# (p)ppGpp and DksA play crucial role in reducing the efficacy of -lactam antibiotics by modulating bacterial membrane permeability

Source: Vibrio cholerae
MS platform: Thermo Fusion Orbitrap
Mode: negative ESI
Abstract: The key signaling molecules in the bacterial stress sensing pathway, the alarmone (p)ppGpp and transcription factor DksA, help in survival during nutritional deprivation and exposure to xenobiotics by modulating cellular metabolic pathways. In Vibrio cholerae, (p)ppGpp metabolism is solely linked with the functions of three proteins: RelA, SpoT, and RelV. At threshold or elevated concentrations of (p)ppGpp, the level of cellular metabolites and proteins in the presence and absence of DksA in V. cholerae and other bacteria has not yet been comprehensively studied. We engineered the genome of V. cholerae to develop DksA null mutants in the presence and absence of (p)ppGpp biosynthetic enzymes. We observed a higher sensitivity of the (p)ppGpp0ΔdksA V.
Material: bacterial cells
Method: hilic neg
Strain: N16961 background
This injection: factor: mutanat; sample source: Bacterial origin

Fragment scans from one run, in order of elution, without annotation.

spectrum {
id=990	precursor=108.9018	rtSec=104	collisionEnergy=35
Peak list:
50.2749	15%
53.1599	17%
54.2594	17%
55.4603	18%
55.8087	19%
56.0685	17%
59.1504	16%
66.5387	17%
69.4088	15%
99.7456	17%
108.9015	100%
}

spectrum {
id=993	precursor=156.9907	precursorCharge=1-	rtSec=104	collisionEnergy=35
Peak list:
59.0135	100%
}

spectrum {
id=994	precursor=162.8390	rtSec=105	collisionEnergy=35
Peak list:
64.8941	12%
78.0900	11%
125.9688	10%
162.8382	100%
}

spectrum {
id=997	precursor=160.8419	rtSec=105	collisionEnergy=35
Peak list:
53.0392	10%
66.0900	9%
74.8773	10%
85.0654	18%
160.8416	100%
}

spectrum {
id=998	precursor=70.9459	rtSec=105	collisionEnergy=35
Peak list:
51.1679	100%
53.5643	94%
60.4496	86%
61.9699	86%
65.1871	96%
68.9179	90%
}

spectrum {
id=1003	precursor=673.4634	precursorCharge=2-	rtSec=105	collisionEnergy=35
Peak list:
152.9953	16%
227.2012	7%
253.2169	100%
254.2204	20%
255.2325	79%
256.2359	7%
281.2491	7%
389.2089	4%
391.2253	11%
555.3552	4%
673.4663	3%
}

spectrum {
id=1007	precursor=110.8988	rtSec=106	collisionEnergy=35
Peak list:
51.0635	22%
73.0094	21%
110.8986	100%
}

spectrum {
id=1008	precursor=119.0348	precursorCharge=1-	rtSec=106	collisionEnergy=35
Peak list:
59.0135	100%
}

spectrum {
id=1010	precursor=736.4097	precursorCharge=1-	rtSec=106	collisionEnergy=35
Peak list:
140.0112	5%
227.2012	100%
255.2327	38%
662.4757	34%
}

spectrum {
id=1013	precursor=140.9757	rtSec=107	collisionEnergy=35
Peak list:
59.0135	100%
70.9455	4%
76.0501	4%
109.9194	4%
}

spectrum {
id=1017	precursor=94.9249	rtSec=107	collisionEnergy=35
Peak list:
59.0134	71%
63.9226	34%
79.9568	100%
94.9247	55%
}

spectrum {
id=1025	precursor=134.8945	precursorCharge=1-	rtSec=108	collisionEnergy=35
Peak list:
59.0133	5%
90.8842	3%
99.9254	49%
108.0209	3%
134.8942	100%
}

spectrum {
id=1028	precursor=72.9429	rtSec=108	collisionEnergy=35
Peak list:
57.3873	100%
58.1884	100%
}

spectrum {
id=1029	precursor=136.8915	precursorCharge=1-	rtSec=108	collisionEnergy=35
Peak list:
93.0342	17%
93.0453	23%
99.0373	11%
99.9252	37%
128.9509	10%
136.8914	100%
}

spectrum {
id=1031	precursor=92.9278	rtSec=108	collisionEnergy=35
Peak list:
73.9296	42%
90.8651	54%
92.9275	100%
}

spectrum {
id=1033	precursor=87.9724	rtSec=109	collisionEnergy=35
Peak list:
58.3621	100%
59.7159	97%
61.8341	94%
69.4415	97%
72.4690	89%
73.1882	83%
77.1749	92%
81.9655	89%
84.8311	94%
}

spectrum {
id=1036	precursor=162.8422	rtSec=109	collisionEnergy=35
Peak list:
54.4630	12%
57.4685	11%
60.8354	13%
63.2766	13%
66.4293	12%
69.2140	11%
71.8034	12%
79.3042	11%
104.3621	13%
105.5809	15%
106.4370	14%
128.7804	16%
146.7015	12%
162.8383	100%
}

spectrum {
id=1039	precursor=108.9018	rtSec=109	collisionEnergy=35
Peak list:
50.3105	17%
50.4929	18%
56.2116	18%
64.7206	17%
65.4028	17%
81.9801	17%
87.7403	19%
91.1569	18%
96.0270	17%
99.4941	19%
107.3282	17%
108.9015	100%
}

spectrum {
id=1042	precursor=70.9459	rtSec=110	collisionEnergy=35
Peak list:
53.0775	100%
59.4954	96%
}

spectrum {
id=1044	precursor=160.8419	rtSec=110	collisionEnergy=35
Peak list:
59.0595	11%
79.9107	12%
85.0654	16%
133.1283	13%
160.8416	100%
}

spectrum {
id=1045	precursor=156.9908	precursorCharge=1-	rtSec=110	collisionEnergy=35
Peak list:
59.0135	100%
}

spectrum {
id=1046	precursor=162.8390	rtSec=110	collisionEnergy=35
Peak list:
50.9153	13%
53.0488	13%
56.4183	15%
61.4101	13%
65.1090	15%
72.3823	14%
80.8400	15%
95.4883	15%
108.2266	14%
119.2382	17%
128.5671	14%
142.2673	15%
156.7079	14%
162.8382	100%
}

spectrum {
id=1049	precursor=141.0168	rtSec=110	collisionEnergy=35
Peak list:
56.4155	4%
59.0135	100%
60.9539	5%
70.9456	10%
73.6660	4%
90.6768	4%
97.3416	4%
100.2361	5%
131.5237	4%
}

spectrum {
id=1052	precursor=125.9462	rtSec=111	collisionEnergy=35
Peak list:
56.0469	50%
68.9953	100%
70.8864	49%
76.0587	42%
}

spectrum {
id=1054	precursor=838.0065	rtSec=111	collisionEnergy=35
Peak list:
70.9456	92%
72.9427	58%
87.9722	56%
89.9691	70%
123.9487	48%
125.9458	76%
140.9753	79%
142.9722	100%
150.0061	37%
195.9752	53%
409.9849	69%
437.4846	49%
462.9870	57%
480.6549	54%
}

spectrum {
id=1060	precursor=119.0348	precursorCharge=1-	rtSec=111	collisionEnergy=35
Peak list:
59.0135	100%
}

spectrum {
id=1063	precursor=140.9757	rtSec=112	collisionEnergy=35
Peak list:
59.0135	100%
70.9455	15%
102.0522	4%
113.9708	4%
}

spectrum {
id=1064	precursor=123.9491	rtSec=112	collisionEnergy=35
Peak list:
55.5230	71%
59.3262	92%
71.2283	100%
85.0111	88%
89.6800	74%
115.5650	85%
}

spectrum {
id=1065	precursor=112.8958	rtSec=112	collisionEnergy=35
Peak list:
57.9000	29%
68.9952	100%
76.0613	32%
95.9083	32%
111.1045	33%
}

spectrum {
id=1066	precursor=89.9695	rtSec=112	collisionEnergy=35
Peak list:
73.5936	100%
75.2493	87%
}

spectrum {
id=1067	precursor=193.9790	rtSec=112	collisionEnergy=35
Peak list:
53.7866	5%
55.0293	6%
62.8072	5%
63.8149	5%
69.1908	5%
70.1710	5%
70.9457	100%
87.9721	18%
92.1443	5%
103.5300	5%
113.7849	6%
173.5432	12%
}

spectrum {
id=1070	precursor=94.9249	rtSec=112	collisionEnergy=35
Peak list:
79.9568	100%
94.9246	51%
}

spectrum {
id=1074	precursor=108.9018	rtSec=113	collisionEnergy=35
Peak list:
99.2533	20%
105.9958	20%
108.9015	100%
}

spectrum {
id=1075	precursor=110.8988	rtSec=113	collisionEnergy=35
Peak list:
82.9921	30%
107.0399	28%
110.8985	100%
}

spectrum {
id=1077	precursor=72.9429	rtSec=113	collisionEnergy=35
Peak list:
51.0078	100%
52.9755	92%
}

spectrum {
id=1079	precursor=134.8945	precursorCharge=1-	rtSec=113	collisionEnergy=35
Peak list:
51.0514	4%
59.0134	7%
99.9254	45%
134.8942	100%
}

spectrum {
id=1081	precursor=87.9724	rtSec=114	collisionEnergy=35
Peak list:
69.1164	87%
79.8611	99%
85.1674	100%
}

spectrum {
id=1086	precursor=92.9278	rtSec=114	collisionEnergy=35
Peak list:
52.8970	37%
56.3179	39%
58.6963	36%
64.8455	36%
65.4838	33%
81.5030	36%
92.9274	100%
}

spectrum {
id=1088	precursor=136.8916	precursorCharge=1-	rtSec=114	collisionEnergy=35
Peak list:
62.9915	10%
93.0340	13%
93.0452	34%
99.9252	29%
108.8541	9%
132.1028	10%
136.8914	100%
}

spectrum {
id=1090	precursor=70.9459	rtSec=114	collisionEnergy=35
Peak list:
52.6111	94%
52.6194	93%
54.9747	88%
57.5177	95%
63.6362	100%
}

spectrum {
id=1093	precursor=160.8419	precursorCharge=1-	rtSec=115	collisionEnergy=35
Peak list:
85.0654	19%
115.9859	17%
117.0862	14%
160.8413	100%
}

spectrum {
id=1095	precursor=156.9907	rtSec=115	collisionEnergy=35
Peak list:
59.0135	100%
}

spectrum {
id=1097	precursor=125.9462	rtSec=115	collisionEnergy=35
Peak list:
52.3139	85%
53.5115	67%
55.2825	71%
56.2013	73%
56.5835	78%
60.2014	83%
63.3215	83%
66.5047	78%
68.9953	100%
88.3939	74%
100.9605	77%
120.7833	82%
}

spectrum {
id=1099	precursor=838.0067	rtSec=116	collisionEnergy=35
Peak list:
70.9457	88%
72.9428	75%
87.9722	70%
89.9691	48%
123.9488	39%
125.9457	33%
140.9753	100%
142.9721	75%
144.9695	30%
193.9784	34%
195.9753	41%
197.9729	36%
409.9859	38%
462.9900	39%
}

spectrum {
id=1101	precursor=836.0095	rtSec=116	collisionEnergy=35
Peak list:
70.9455	92%
72.9426	55%
87.9720	72%
123.9489	51%
125.9457	36%
140.9754	100%
142.9723	62%
193.9786	49%
195.9755	53%
407.9907	42%
409.9852	36%
427.6524	36%
462.9885	40%
479.9912	35%
}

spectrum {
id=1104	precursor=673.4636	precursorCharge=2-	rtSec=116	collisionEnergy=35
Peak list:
152.9954	17%
227.2006	8%
253.2169	100%
254.2201	15%
255.2326	69%
256.2360	11%
281.2486	7%
389.2097	8%
391.2256	13%
555.3564	4%
}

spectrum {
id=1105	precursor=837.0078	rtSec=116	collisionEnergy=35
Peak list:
70.9457	86%
72.9427	40%
87.9722	100%
89.9692	46%
123.9487	75%
125.9457	60%
140.9754	99%
142.9723	100%
193.9786	56%
195.9755	43%
301.9813	47%
409.9863	37%
445.3188	37%
462.9867	59%
}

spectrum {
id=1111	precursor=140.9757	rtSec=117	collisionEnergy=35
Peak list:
53.0388	6%
53.0720	6%
57.9293	6%
59.0135	100%
70.9457	37%
92.9169	7%
103.0201	6%
}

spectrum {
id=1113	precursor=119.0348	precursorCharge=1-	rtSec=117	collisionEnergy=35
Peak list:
59.0135	100%
}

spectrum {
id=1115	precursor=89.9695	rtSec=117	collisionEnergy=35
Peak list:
54.6437	92%
56.6490	87%
61.3145	100%
63.0896	91%
68.0528	86%
75.5121	96%
79.7370	82%
83.2058	97%
}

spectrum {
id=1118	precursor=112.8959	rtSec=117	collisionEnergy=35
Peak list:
68.9952	100%
84.0693	25%
87.0392	24%
112.8958	38%
}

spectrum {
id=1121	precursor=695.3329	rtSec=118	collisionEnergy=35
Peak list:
70.9458	76%
72.9426	51%
87.9721	46%
89.9691	36%
123.9488	44%
125.9458	46%
140.9755	85%
142.9725	100%
144.9693	39%
193.9785	47%
195.9756	67%
303.9795	26%
462.9881	28%
489.4912	27%
}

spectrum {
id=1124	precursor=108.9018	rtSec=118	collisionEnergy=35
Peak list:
60.8227	19%
63.1245	16%
67.3951	18%
83.1339	18%
108.9016	100%
}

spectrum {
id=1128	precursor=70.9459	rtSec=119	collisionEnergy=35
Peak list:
50.4352	82%
52.0801	87%
53.3015	91%
53.5377	98%
53.5896	92%
53.7818	87%
58.0734	100%
60.6460	81%
62.3965	81%
67.0241	84%
67.3615	85%
67.4988	80%
68.0449	82%
68.9354	83%
}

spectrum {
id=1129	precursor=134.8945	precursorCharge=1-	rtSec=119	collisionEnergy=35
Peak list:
51.9434	5%
59.0134	7%
99.9254	43%
134.8941	100%
}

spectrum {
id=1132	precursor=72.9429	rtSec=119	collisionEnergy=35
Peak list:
51.0931	100%
56.4473	72%
56.7682	69%
67.6172	94%
}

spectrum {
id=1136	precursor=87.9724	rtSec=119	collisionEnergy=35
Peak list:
53.3167	100%
57.3178	83%
63.6016	93%
66.2920	90%
75.5026	91%
78.2484	79%
}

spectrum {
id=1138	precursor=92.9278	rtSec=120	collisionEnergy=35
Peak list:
54.1124	23%
56.7228	23%
65.0140	40%
70.4353	26%
76.1288	26%
77.6297	30%
92.9274	100%
}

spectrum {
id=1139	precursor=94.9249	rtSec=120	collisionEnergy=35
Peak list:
59.0133	100%
75.9958	49%
78.9386	44%
79.9569	99%
94.9242	61%
}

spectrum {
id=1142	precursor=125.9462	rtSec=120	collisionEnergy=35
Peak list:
54.0457	90%
68.9953	100%
91.9428	94%
101.1175	74%
109.1096	97%
}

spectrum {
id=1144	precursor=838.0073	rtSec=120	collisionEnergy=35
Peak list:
70.9457	100%
72.9427	76%
87.9723	73%
89.9692	68%
123.9487	51%
125.9458	46%
140.9755	83%
142.9724	67%
193.9785	39%
195.9757	44%
354.9860	35%
409.9860	42%
462.9887	43%
464.9863	35%
}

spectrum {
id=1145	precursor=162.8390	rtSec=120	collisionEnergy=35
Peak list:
53.0362	15%
128.8685	15%
140.0866	16%
162.8384	100%
}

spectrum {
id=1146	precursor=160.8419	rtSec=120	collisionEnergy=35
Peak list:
61.0062	20%
99.1399	18%
160.8419	100%
}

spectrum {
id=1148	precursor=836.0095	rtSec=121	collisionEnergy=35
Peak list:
70.9457	100%
72.9426	48%
87.9721	62%
89.9690	48%
123.9487	44%
125.9457	56%
140.9752	100%
142.9726	72%
193.9787	43%
195.9752	34%
301.9831	28%
354.9860	30%
356.9828	22%
357.9806	23%
}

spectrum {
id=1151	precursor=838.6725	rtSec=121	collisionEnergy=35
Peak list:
70.9457	83%
72.9428	71%
87.9722	73%
89.9691	51%
123.9486	40%
125.9459	32%
140.9754	82%
142.9724	100%
144.9697	33%
193.9786	46%
195.9758	48%
197.9728	32%
410.9845	39%
445.3206	32%
}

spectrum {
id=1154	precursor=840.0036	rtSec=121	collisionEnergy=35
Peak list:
70.9455	85%
72.9426	90%
87.9721	87%
89.9691	80%
125.9457	54%
140.9753	82%
142.9724	100%
144.9693	45%
197.9727	33%
248.9788	56%
303.9803	42%
357.9808	50%
464.3216	48%
464.9850	42%
}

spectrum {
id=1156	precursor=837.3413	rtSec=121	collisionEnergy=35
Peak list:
70.9457	100%
72.9428	53%
87.9722	87%
89.9691	34%
123.9486	37%
125.9458	47%
140.9753	80%
142.9725	91%
193.9784	38%
195.9754	56%
355.9841	36%
356.9831	33%
409.9858	33%
462.9905	35%
}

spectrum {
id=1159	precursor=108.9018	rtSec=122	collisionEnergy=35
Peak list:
82.9858	16%
88.0877	15%
89.0891	14%
89.1002	14%
108.9016	100%
}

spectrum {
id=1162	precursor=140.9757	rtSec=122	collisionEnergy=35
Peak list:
50.0353	9%
59.0135	100%
70.9457	47%
88.0139	10%
111.9327	8%
137.1253	12%
}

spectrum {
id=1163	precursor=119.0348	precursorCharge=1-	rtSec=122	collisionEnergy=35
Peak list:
59.0135	100%
}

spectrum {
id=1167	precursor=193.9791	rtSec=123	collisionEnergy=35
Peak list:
50.0789	6%
65.0857	6%
70.9457	100%
83.8975	5%
87.9721	21%
}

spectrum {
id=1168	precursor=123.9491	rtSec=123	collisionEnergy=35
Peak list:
55.1548	98%
56.5255	86%
61.6229	85%
64.7413	100%
}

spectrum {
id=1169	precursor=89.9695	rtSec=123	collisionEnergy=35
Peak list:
55.4324	100%
57.4784	96%
60.6985	97%
60.8568	91%
64.9625	100%
}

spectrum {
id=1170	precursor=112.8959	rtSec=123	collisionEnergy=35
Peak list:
66.0993	14%
68.9954	100%
74.9764	13%
82.9455	13%
90.1163	15%
90.9983	14%
}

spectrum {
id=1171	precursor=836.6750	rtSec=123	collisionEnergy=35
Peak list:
70.9458	100%
72.9427	47%
87.9723	78%
89.9690	37%
123.9487	34%
125.9459	44%
140.9752	80%
142.9725	87%
193.9785	28%
195.9757	38%
354.9855	28%
407.9889	43%
409.9853	30%
462.9898	51%
}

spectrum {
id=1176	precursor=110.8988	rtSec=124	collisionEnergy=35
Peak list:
52.1333	23%
61.0901	24%
63.7945	24%
65.9409	23%
76.1556	24%
110.8985	100%
}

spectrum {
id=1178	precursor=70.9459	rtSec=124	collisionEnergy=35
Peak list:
50.2528	64%
57.5878	61%
61.4941	63%
64.9510	65%
70.9456	100%
}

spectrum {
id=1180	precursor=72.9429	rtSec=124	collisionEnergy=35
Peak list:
65.1455	100%
}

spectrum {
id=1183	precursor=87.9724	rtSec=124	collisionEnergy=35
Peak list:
50.5076	100%
55.1230	94%
61.2955	85%
63.2638	93%
65.5400	85%
70.4424	94%
70.5993	94%
72.3950	81%
72.7607	89%
75.9694	77%
}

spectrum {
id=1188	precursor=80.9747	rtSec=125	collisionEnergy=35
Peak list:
51.1186	84%
53.2015	89%
56.0552	100%
65.8201	91%
66.9434	82%
69.1466	87%
70.6659	89%
}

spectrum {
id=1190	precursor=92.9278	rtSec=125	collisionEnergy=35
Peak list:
50.8645	43%
51.7358	44%
65.0141	60%
71.5936	41%
92.9275	100%
}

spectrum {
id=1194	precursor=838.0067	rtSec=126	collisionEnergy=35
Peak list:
70.9457	91%
72.9427	60%
87.9723	69%
89.9693	52%
123.9487	46%
125.9460	60%
140.9753	100%
142.9725	85%
193.9785	36%
195.9755	56%
197.9728	44%
445.9872	36%
462.9891	66%
464.9863	38%
}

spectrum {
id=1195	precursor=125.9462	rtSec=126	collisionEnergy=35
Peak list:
50.8508	86%
52.9476	94%
54.8834	96%
56.7815	89%
90.3035	100%
98.3516	91%
100.0762	96%
}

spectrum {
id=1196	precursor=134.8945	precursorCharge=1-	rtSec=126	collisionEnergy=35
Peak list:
59.0134	9%
97.0004	6%
99.9255	33%
134.8942	100%
}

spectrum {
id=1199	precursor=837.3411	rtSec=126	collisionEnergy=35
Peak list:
70.9457	77%
72.9427	58%
87.9722	73%
89.9693	47%
123.9486	41%
125.9459	58%
140.9754	100%
142.9725	80%
193.9787	35%
195.9754	40%
248.9792	28%
356.9821	27%
427.6532	28%
462.9880	49%
}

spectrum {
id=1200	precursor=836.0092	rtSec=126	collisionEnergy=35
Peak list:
70.9457	97%
72.9426	49%
87.9722	80%
123.9487	45%
125.9459	37%
140.9752	100%
142.9722	68%
193.9785	42%
195.9757	35%
407.9882	42%
409.9862	39%
434.4892	31%
444.6537	32%
462.9886	62%
}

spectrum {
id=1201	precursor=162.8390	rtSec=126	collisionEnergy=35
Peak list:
50.7867	15%
52.2739	14%
65.7800	15%
68.9988	15%
88.2101	14%
88.4538	14%
92.6837	13%
94.5714	15%
112.1586	15%
114.9660	17%
162.8383	100%
}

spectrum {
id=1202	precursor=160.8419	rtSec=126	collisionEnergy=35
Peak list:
95.9159	21%
97.0892	27%
102.9158	23%
114.9576	21%
129.8869	24%
160.8416	100%
}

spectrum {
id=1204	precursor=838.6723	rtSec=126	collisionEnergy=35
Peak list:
70.9457	98%
72.9427	82%
87.9722	82%
89.9692	58%
123.9487	45%
125.9459	65%
140.9755	66%
142.9722	100%
195.9758	45%
197.9730	32%
355.9837	30%
356.9821	30%
409.9859	45%
462.9883	37%
}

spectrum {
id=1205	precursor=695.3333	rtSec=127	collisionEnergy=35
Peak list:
70.9457	72%
72.9428	58%
87.9723	75%
89.9691	34%
123.9487	38%
125.9458	44%
140.9754	100%
142.9725	90%
144.9692	29%
193.9785	46%
195.9760	45%
197.9725	30%
248.9791	23%
462.9892	31%
}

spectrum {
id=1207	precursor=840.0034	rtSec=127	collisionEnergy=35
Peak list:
70.9456	64%
72.9426	43%
87.9721	59%
89.9691	55%
123.9488	41%
125.9457	40%
127.9428	31%
140.9752	52%
142.9725	100%
144.9695	33%
195.9756	42%
356.9816	31%
357.9805	33%
409.9859	32%
}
